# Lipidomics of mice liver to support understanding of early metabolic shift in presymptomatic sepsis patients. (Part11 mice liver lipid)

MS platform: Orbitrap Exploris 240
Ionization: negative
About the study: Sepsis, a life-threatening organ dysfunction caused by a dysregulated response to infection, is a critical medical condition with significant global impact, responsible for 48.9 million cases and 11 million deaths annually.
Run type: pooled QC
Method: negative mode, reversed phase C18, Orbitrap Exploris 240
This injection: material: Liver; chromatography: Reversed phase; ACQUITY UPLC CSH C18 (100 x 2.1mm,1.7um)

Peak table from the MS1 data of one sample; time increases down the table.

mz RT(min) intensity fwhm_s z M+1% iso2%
1151.189 13.49 1.7e6 5 1 88 -
1037.194 13.49 9.3e5 4 1 78 86
1186.177 13.49 8.0e5 3 1 95 66
1100.091 13.49 7.5e5 4 - - -
1185.180 13.49 6.4e5 4 - - -
310.931 13.49 5.3e5 22 - - -
965.324 13.49 4.0e5 3 - - -
898.152 13.49 3.7e5 3 - - -
300.902 13.49 2.8e5 6 - - -
1053.164 13.49 2.4e5 3 - - -
1024.177 13.50 1.7e6 8 - - -
1101.091 13.50 9.2e5 4 1 96 69
1103.169 13.50 4.6e5 4 1 72 -
1093.058 13.50 4.1e5 6 - - -
1126.179 13.50 4.1e5 7 - - -
1111.117 13.50 2.6e5 5 - - -
1012.134 13.50 2.3e5 3 - - -
339.200 13.50 2.0e5 9 - - -
804.590 13.52 2.6e5 3 - - -
833.189 13.53 9.3e5 3 - - -
819.176 13.53 8.8e5 4 - - -
964.210 13.53 8.6e5 3 - - -
835.188 13.53 8.1e5 3 1 36 -
1268.226 13.53 6.5e5 4 1 62 -
639.127 13.53 4.0e5 4 - - -
1303.206 13.53 2.9e5 7 - - -
461.116 13.53 2.7e5 3 - - -
834.188 13.54 8.2e5 3 - - -
1429.121 13.54 2.7e5 4 - - -
1277.103 13.55 6.2e5 3 1 105 -
1265.226 13.55 6.1e5 6 - - -
248.961 13.55 4.1e5 21 - - -
446.906 13.55 2.7e5 18 - - -
316.948 13.55 2.6e5 19 - - -
850.112 13.55 2.2e5 3 - - -
1112.248 13.56 1.4e6 3 - - -
950.164 13.56 9.5e5 3 1 74 -
1041.207 13.56 5.5e5 3 - - -
311.168 13.56 4.0e5 6 - - -
1008.167 13.56 3.8e5 2 - - -
921.150 13.57 1.4e6 3 - - -
923.149 13.57 9.0e5 3 - - -
1071.165 13.58 1.5e6 5 1 78 90
993.649 13.58 9.0e5 5 - - -
1289.172 13.58 8.2e5 10 - - -
937.110 13.60 1.0e6 7 - - -
994.654 13.60 9.6e5 5 - - -
1221.184 13.60 8.8e5 4 1 81 61
1198.283 13.60 8.0e5 4 - - -
954.129 13.60 4.1e5 4 - - -
201.071 13.61 1.6e6 4 - - -
1176.110 13.61 7.5e5 3 - - -
995.076 13.61 7.0e5 5 - - -
227.493 13.61 6.9e5 5 - - -
1133.132 13.61 6.5e5 8 - - -
1131.132 13.62 9.6e5 5 - - -
1301.169 13.62 7.7e5 3 1 111 -
847.647 13.62 7.2e5 5 - - -
1189.227 13.62 6.1e5 8 - - -
1235.146 13.62 5.4e5 8 - - -
567.088 13.62 5.3e5 6 - - -
1161.146 13.62 3.9e5 6 - - -
935.111 13.63 8.8e5 8 1 81 -
848.649 13.63 7.4e5 5 - - -
1274.204 13.63 5.6e5 3 - - -
521.083 13.63 5.5e5 7 - - -
864.181 13.63 5.4e5 3 - - -
861.183 13.64 1.4e6 3 - - -
862.185 13.64 1.4e6 3 - - -
640.128 13.64 5.1e5 2 - - -
1264.177 13.65 7.9e5 5 - - -
1290.173 13.65 7.0e5 8 - - -
1009.130 13.65 6.2e5 13 1 99 -
1185.191 13.66 3.1e5 3 1 99 -
1252.149 13.66 2.3e5 3 - - -
1151.188 13.67 1.6e6 5 - - -
1254.149 13.67 4.8e5 5 1 94 77
1182.198 13.67 3.9e5 8 - - -
1253.153 13.67 3.5e5 5 - - -
1221.187 13.67 2.7e5 5 - - -
1216.154 13.67 2.4e5 6 - - -
1240.166 13.67 1.9e5 5 1 82 -
1160.238 13.68 1.6e6 4 - - -
1159.238 13.68 1.3e6 4 - - -
1292.168 13.68 4.6e5 7 1 75 -
1211.153 13.68 3.6e5 6 1 81 109
1130.264 13.68 2.2e5 3 1 91 56
1413.159 13.68 1.7e5 5 - - -
1227.222 13.69 3.2e5 4 1 91 -
1382.219 13.69 2.6e5 15 - - -
1386.168 13.69 1.6e5 5 - - -
1380.221 13.70 3.1e5 16 - - -
210.950 13.70 2.8e5 14 - - -
491.359 13.70 2.7e5 15 - - -
493.242 13.70 2.4e5 14 - - -
1372.148 13.70 2.3e5 7 - - -
780.591 13.70 1.8e5 4 1 51 -
1392.292 13.70 1.6e5 3 - - -
683.528 13.71 2.8e5 3 - - -
1215.154 13.71 2.7e5 6 - - -
299.002 13.71 1.9e5 14 - - -
1327.102 13.71 1.8e5 3 - - -
1224.183 13.71 1.8e5 5 - - -
1294.158 13.71 1.6e5 5 - - -
1205.061 13.73 5.7e5 4 - - -
1368.153 13.73 5.5e5 15 - - -
1013.128 13.73 1.9e5 5 - - -
1065.223 13.74 8.6e5 4 1 106 86
1206.062 13.74 7.1e5 5 1 104 88
1251.065 13.74 4.7e5 4 1 80 90
1295.109 13.74 3.3e5 6 1 126 -
1441.073 13.74 2.6e5 3 - - -
1363.177 13.74 1.9e5 14 - - -
1330.201 13.74 1.7e5 10 - - -
1339.068 13.75 4.8e5 5 1 60 49
1085.216 13.75 2.4e5 4 - - -
256.955 13.75 2.3e5 14 - - -
1192.221 13.76 3.1e5 5 - - -
1086.216 13.76 2.9e5 5 1 78 -
1337.066 13.76 2.7e5 5 1 119 -
1050.149 13.76 2.0e5 3 - - -
1325.303 13.76 1.9e5 4 - - -
1152.189 13.77 1.6e6 5 - - -
1030.159 13.77 1.6e6 4 - - -
1155.186 13.77 1.3e6 5 1 68 -
861.184 13.77 8.5e5 4 1 82 73
1180.203 13.77 8.4e5 3 - - -
521.082 13.77 7.1e5 4 1 53 33
964.211 13.77 7.0e5 5 - - -
661.110 13.77 6.5e5 4 1 59 36
977.231 13.77 6.0e5 4 1 93 69
1427.119 13.77 4.8e5 18 1 120 -
1191.099 13.77 4.6e5 5 1 100 -
1174.201 13.77 4.1e5 8 - - -
1255.110 13.77 4.0e5 3 1 87 56
1042.124 13.77 3.3e5 3 - - -
1150.091 13.77 3.3e5 4 - - -
1385.074 13.77 2.3e5 5 - - -
834.190 13.77 2.2e5 3 1 76 -
833.189 13.77 2.1e5 3 - - -
1441.184 13.77 1.8e5 13 1 79 -
1040.123 13.77 1.8e5 3 - - -
1025.245 13.77 1.8e5 4 1 100 97
1223.125 13.78 5.3e5 7 1 47 -
878.125 13.78 5.1e5 3 1 75 40
1187.180 13.78 2.6e5 5 - - -
368.889 13.78 2.2e5 14 - - -
249.978 13.78 1.8e5 14 - - -
644.851 13.78 1.8e5 12 - - -
1352.120 13.78 1.6e5 7 - - -
1253.109 13.78 1.6e5 5 - - -
787.074 13.79 1.8e5 7 1 77 68
949.163 13.80 1.5e6 7 1 92 82
1040.215 13.80 1.2e6 5 1 89 54
1077.189 13.80 4.4e5 5 1 79 66
1076.191 13.80 3.2e5 7 - - -
1075.188 13.80 2.9e5 5 - - -
1204.283 13.80 2.3e5 3 1 71 77
756.591 13.80 1.6e5 4 - - -
995.079 13.80 1.6e5 6 - - -
341.049 13.80 1.6e5 13 - - -
638.573 13.81 1.7e6 5 1 45 13
654.560 13.81 1.3e6 4 - - -
1039.215 13.81 1.1e6 6 - - -
655.563 13.81 9.7e5 4 1 54 -
1324.108 13.81 5.7e5 4 1 90 68
772.586 13.81 4.2e5 4 1 57 -
1323.107 13.81 3.2e5 5 - - -
732.575 13.81 2.7e5 3 1 48 -
677.566 13.81 1.9e5 3 - - -
628.544 13.82 6.4e5 5 1 46 30
343.995 13.82 1.9e5 14 - - -
927.677 13.82 1.7e5 3 - - -
854.672 13.83 1.5e6 4 1 65 21
1172.236 13.83 1.3e6 4 - - -
567.088 13.83 9.7e5 4 1 57 -
1060.243 13.83 9.1e5 4 1 49 21
1101.255 13.83 8.3e5 4 1 110 98
1173.225 13.83 6.6e5 3 - - -
1011.129 13.83 4.9e5 5 1 64 -
844.643 13.83 4.8e5 4 1 60 35
922.660 13.83 3.2e5 3 1 53 -
896.154 13.83 2.2e5 3 - - -
871.663 13.83 1.9e5 3 - - -
1102.053 13.83 1.6e5 4 - - -
1145.094 13.84 1.2e6 5 1 103 -
803.105 13.84 9.2e5 4 1 67 61
461.116 13.84 8.9e5 4 1 41 27
859.690 13.84 6.0e5 4 1 54 18
1114.228 13.84 5.7e5 4 - - -
1379.108 13.84 5.0e5 5 1 110 -
507.122 13.84 4.9e5 3 1 40 -
1038.235 13.84 4.7e5 3 - - -
893.156 13.84 4.6e5 4 - - -
1037.235 13.84 4.4e5 3 - - -
1161.222 13.84 3.4e5 3 - - -
1125.209 13.84 3.3e5 4 1 108 80
311.169 13.84 2.8e5 16 - - -
1476.123 13.84 2.1e5 6 - - -
1245.149 13.84 1.8e5 6 1 85 -
1151.100 13.84 1.6e5 9 - - -
1248.219 13.86 1.1e6 4 1 109 82
1247.218 13.86 8.0e5 4 - - -
1163.218 13.86 4.8e5 4 - - -
818.628 13.86 4.5e5 3 1 41 44
221.025 13.86 3.5e5 14 - - -
1474.124 13.86 1.8e5 10 - - -
828.657 13.87 1.3e6 5 1 62 23
1381.220 13.87 3.4e5 15 - - -
896.644 13.87 3.4e5 4 1 59 -
1415.158 13.87 2.5e5 5 - - -
1383.214 13.87 2.0e5 12 - - -
833.675 13.87 2.0e5 3 - - -
1301.203 13.87 1.8e5 13 - - -
1472.345 13.87 1.7e5 3 1 107 -
1263.140 13.88 9.9e5 10 1 107 -
1303.207 13.88 3.9e5 6 1 76 70
1329.198 13.88 3.2e5 14 - - -
1186.182 13.88 2.8e5 3 - - -
1356.189 13.88 2.0e5 3 - - -
232.915 13.88 1.6e5 14 - - -
707.594 13.89 8.4e5 3 - - -
758.591 13.89 3.7e5 3 - - -
1371.152 13.89 3.5e5 6 - - -
683.577 13.89 2.7e5 3 - - -
1354.197 13.89 2.5e5 3 - - -
1475.123 13.89 2.5e5 10 - - -
654.560 13.91 7.5e5 3 - - -
1037.234 13.92 1.5e6 3 1 90 108
201.071 13.92 1.3e6 4 - - -
1260.287 13.92 9.4e5 4 1 124 -
805.105 13.92 5.6e5 4 - - -
1363.287 13.92 5.0e5 4 - - -
1100.271 13.92 4.8e5 6 - - -
894.157 13.92 4.6e5 4 1 82 -
1248.500 13.93 1.4e6 3 - - -
242.943 13.93 1.3e6 20 - - -
203.074 13.93 1.3e6 3 - - -
522.083 13.93 1.1e6 3 1 55 -
1011.200 13.93 1.1e6 6 1 81 82
1101.259 13.93 9.7e5 4 - - -
815.178 13.93 8.9e5 3 1 71 -
803.104 13.93 7.6e5 5 - - -
440.888 13.93 6.8e5 6 - - -
227.494 13.93 6.6e5 4 - - -
1282.287 13.93 6.6e5 6 - - -
288.936 13.93 6.6e5 4 - - -
1361.291 13.93 6.6e5 4 - - -
1377.184 13.93 5.1e5 4 - - -
877.212 13.93 4.6e5 4 - - -
312.332 13.93 4.4e5 3 - - -
325.184 13.93 3.6e5 432 - - -
1102.256 13.94 1.3e6 4 1 56 45
1326.192 13.94 9.1e5 9 1 87 63
936.112 13.94 8.6e5 3 1 60 -
935.111 13.94 7.1e5 5 - - -
1325.197 13.94 5.1e5 23 - - -
913.663 13.94 4.9e5 6 - - -
1349.197 13.94 4.8e5 4 - - -
1379.218 13.94 4.2e5 11 - - -
1029.237 13.94 4.0e5 5 - - -
1281.291 13.94 4.0e5 6 - - -
1206.172 13.96 1.6e6 8 1 59 38
1180.176 13.96 1.0e6 10 1 53 -
1174.294 13.96 3.9e5 3 - - -
1266.227 13.97 1.4e6 18 1 118 99
671.099 13.97 5.7e5 6 1 46 -
1207.059 13.97 3.9e5 5 1 78 -
1279.299 13.97 3.7e5 3 - - -
1297.111 13.97 3.2e5 3 - - -
1183.268 13.99 1.3e6 3 1 102 95
949.164 13.99 3.9e5 4 - - -
1323.109 13.99 3.3e5 5 1 120 106
1112.308 13.99 3.3e5 3 - - -
1380.221 13.99 2.6e5 9 - - -
1206.064 14.00 2.8e5 5 - - -
1381.218 14.01 3.9e5 4 - - -
1156.184 14.01 3.4e5 3 - - -
1303.211 14.01 2.9e5 12 1 90 87
1195.147 14.01 2.8e5 4 1 105 59
1386.166 14.01 1.7e5 6 1 138 -
1193.152 14.01 1.6e5 3 1 113 -
972.190 14.02 2.6e5 6 - - -
436.877 14.02 2.1e5 12 - - -
1234.260 14.03 8.6e5 4 1 92 68
996.078 14.03 7.5e5 5 1 89 50
995.078 14.03 7.2e5 7 - - -
1037.234 14.03 7.1e5 5 - - -
1233.263 14.03 6.9e5 5 - - -
1121.235 14.03 6.5e5 3 1 44 43
666.604 14.03 4.3e5 3 - - -
1040.232 14.03 3.5e5 3 - - -
1144.132 14.03 3.1e5 5 - - -
256.955 14.03 2.3e5 10 - - -
1319.142 14.03 2.2e5 4 1 90 -
1216.229 14.03 2.1e5 5 1 92 66
249.978 14.03 2.0e5 6 - - -
1042.086 14.03 1.9e5 5 1 88 -
1082.243 14.03 1.8e5 5 1 103 -
371.065 14.03 1.8e5 6 - - -
1014.091 14.03 1.8e5 3 1 82 -
1383.210 14.03 1.7e5 12 - - -
1215.226 14.03 1.6e5 3 - - -
1125.207 14.04 9.1e5 5 - - -
1114.228 14.04 6.1e5 6 - - -
749.134 14.04 2.4e5 6 - - -
637.589 14.04 1.7e5 6 - - -
1126.209 14.05 1.0e6 5 1 90 51
811.127 14.05 2.2e5 6 1 59 -
339.200 14.05 1.6e5 11 - - -
1205.262 14.06 1.3e6 4 1 110 -
1208.260 14.06 1.1e6 3 - - -
710.630 14.08 2.1e5 5 - - -
493.242 14.08 1.8e5 12 - - -
1291.163 14.08 1.7e5 7 1 66 -
1404.127 14.09 1.7e5 9 1 137 -
1484.138 14.09 1.6e5 7 1 73 -
678.604 14.10 1.6e6 4 1 47 12
668.576 14.10 6.4e5 4 1 50 34
1185.179 14.10 4.0e5 5 - - -
695.594 14.10 3.3e5 4 1 39 -
1278.300 14.10 2.2e5 3 1 123 78
1277.297 14.10 1.7e5 3 - - -
1151.189 14.12 1.4e6 5 1 91 -
1229.205 14.12 1.0e6 5 1 91 109
935.112 14.12 4.0e5 10 - - -
936.112 14.12 3.8e5 4 1 92 84
1184.197 14.12 2.0e5 5 - - -
1223.226 14.12 1.9e5 3 1 104 -
954.123 14.12 1.6e5 5 1 70 -
652.588 14.13 6.8e5 4 1 50 -
1139.243 14.13 6.2e5 3 1 97 98
1371.158 14.13 5.3e5 14 1 77 59
1186.178 14.13 4.9e5 5 1 86 58
1180.194 14.13 4.8e5 3 1 57 41
1346.160 14.13 4.0e5 6 1 82 49
1423.177 14.13 3.4e5 7 - - -
1343.160 14.13 2.7e5 6 1 114 -
1225.221 14.13 2.6e5 5 1 106 85
1174.197 14.13 2.2e5 5 - - -
642.559 14.13 2.1e5 3 1 50 -
1425.171 14.13 2.1e5 11 - - -
1421.177 14.13 2.0e5 8 - - -
235.926 14.13 1.8e5 8 - - -
1402.226 14.13 1.7e5 7 - - -
1089.126 14.15 1.5e6 5 1 51 -
1322.251 14.15 4.6e5 3 1 46 -
995.077 14.15 4.4e5 4 1 95 92
842.671 14.15 3.2e5 4 1 53 -
221.025 14.15 3.2e5 13 - - -
210.950 14.15 1.9e5 7 - - -
1366.173 14.15 1.9e5 5 - - -
435.082 14.15 1.7e5 3 - - -
299.002 14.15 1.6e5 11 - - -
1243.237 14.16 9.3e5 3 1 92 71
521.083 14.16 9.1e5 8 - - -
1241.236 14.16 5.8e5 3 1 123 -
1345.160 14.16 4.0e5 8 - - -
1285.192 14.16 3.8e5 4 1 106 63
1361.211 14.16 2.4e5 3 1 123 -
1283.193 14.16 2.1e5 5 - - -
1143.207 14.17 3.7e5 9 - - -
1424.178 14.17 2.5e5 5 - - -
522.083 14.18 5.1e5 5 - - -
1144.208 14.18 4.8e5 5 1 78 64
1270.232 14.18 4.7e5 10 1 74 -
611.133 14.18 3.1e5 4 1 48 -
523.081 14.18 3.1e5 7 - - -
1071.166 14.18 2.7e5 3 1 71 95
1404.185 14.18 2.4e5 6 - - -
1190.235 14.19 1.6e6 5 1 106 61
1265.228 14.19 1.3e6 12 - - -
1334.304 14.19 1.1e6 4 1 93 -
1057.244 14.19 9.5e5 4 - - -
1145.096 14.19 9.4e5 5 1 87 90
1357.188 14.19 9.2e5 14 - - -
1101.192 14.19 8.0e5 9 1 63 42
1413.152 14.19 7.4e5 5 1 124 -
790.145 14.19 6.0e5 4 - - -
595.101 14.19 5.1e5 3 1 48 -
1450.212 14.19 4.1e5 4 1 70 -
1009.131 14.19 4.1e5 3 - - -
1193.100 14.19 4.0e5 5 1 72 -
1327.201 14.19 3.9e5 12 - - -
671.100 14.19 3.8e5 5 - - -
389.076 14.19 3.6e5 9 - - -
792.142 14.19 3.4e5 5 - - -
1011.132 14.19 3.1e5 5 - - -
1420.234 14.19 2.8e5 5 - - -
1315.196 14.19 2.8e5 6 1 105 -
362.941 14.19 2.7e5 6 - - -
1347.323 14.20 1.4e6 4 1 113 101
203.087 14.20 1.3e6 4 - - -
298.047 14.20 1.3e6 4 - - -
1353.191 14.20 1.1e6 17 - - -
1099.273 14.20 1.0e6 3 - - -
1323.116 14.20 1.0e6 5 - - -
1321.536 14.20 9.7e5 3 1 116 -
1437.307 14.20 7.8e5 3 1 42 -
1321.121 14.20 6.8e5 3 - - -
